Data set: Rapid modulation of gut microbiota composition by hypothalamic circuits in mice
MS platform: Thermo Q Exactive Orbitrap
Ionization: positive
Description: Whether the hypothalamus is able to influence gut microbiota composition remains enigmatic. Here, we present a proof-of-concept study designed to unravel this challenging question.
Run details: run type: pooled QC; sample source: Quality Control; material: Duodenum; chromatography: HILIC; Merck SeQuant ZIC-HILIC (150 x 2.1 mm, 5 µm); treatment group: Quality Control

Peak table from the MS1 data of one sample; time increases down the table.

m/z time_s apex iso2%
187.1229 252 4.3e4 -
312.1913 256 1.3e6 -
84.0807 256 1.1e6 -
414.3362 256 3.0e5 -
442.3676 256 2.6e5 -
83.0811 256 1.8e5 -
196.1695 256 1.4e5 -
375.1869 256 1.4e5 -
496.3264 256 1.2e5 -
215.1388 256 1.0e5 -
326.1091 256 9.3e4 -
332.2976 256 7.9e4 -
247.1286 256 7.5e4 -
359.1920 256 6.1e4 -
601.3551 256 5.8e4 -
239.1388 256 5.7e4 -
513.3533 256 5.6e4 -
661.3173 256 4.5e4 -
102.0661 259 5.2e5 -
496.2720 259 4.9e5 -
514.2832 259 4.0e5 -
430.3674 259 2.8e5 -
158.0997 259 2.3e5 -
320.1599 259 2.0e5 -
226.1436 259 1.6e5 -
219.0974 259 1.4e5 -
261.1078 259 1.3e5 -
163.1229 259 1.0e5 -
440.3520 259 7.9e4 -
417.2340 259 5.1e4 -
526.2862 259 5.0e4 -
177.1386 259 4.9e4 -
132.8257 259 4.6e4 -
148.0603 259 4.3e4 -
160.1695 262 7.2e5 -
236.2007 262 5.0e4 -
534.3082 266 3.8e5 -
155.1065 266 3.1e5 -
513.2999 266 2.1e5 -
150.1275 266 2.1e5 -
174.1024 266 1.8e5 -
138.1277 266 6.5e4 -
137.0022 269 1.0e6 -
636.3416 269 9.8e5 -
404.1414 269 4.4e5 -
272.1850 269 2.8e5 -
190.1336 269 2.1e5 -
121.0396 269 2.0e5 -
166.0721 269 1.9e5 -
312.1297 269 1.9e5 -
269.1005 269 1.7e5 -
92.0018 269 1.4e5 -
343.1969 269 9.9e4 -
115.1228 269 9.7e4 -
573.3558 269 7.8e4 -
244.1287 269 7.5e4 -
427.2549 269 7.3e4 -
239.1483 269 5.9e4 -
238.1337 269 4.7e4 -
130.0862 272 1.6e6 -
151.0613 272 1.0e6 -
650.3210 272 7.7e5 -
154.0720 272 6.9e5 -
316.2112 272 6.9e5 -
83.0578 272 5.9e5 -
272.1598 272 5.7e5 -
110.0347 272 5.6e5 -
182.1538 272 5.5e5 -
373.2074 272 3.5e5 -
67.0418 272 3.4e5 -
119.0350 272 3.4e5 -
361.1711 272 2.9e5 -
634.3265 272 2.7e5 -
160.0617 272 2.1e5 -
342.2998 272 1.5e5 -
60.0810 272 1.4e5 -
145.1335 272 1.4e5 -
868.4564 272 1.3e5 -
138.0295 272 1.3e5 -
293.1853 272 1.1e5 -
106.0525 272 7.9e4 -
119.0328 272 7.8e4 -
96.0574 272 6.8e4 -
837.5467 272 6.6e4 -
300.2891 272 6.1e4 -
197.0919 272 5.8e4 -
142.1227 272 5.5e4 -
97.0759 272 4.6e4 -
229.1543 272 4.6e4 -
552.2068 272 4.6e4 -
238.1433 272 4.1e4 -
282.1188 272 4.1e4 -
137.0528 275 1.6e6 -
178.0721 275 1.4e6 -
137.0882 275 1.3e6 -
84.0807 275 1.2e6 -
274.0806 275 9.1e5 -
137.0041 275 7.8e5 -
137.0354 275 7.6e5 -
885.5697 275 7.4e5 12
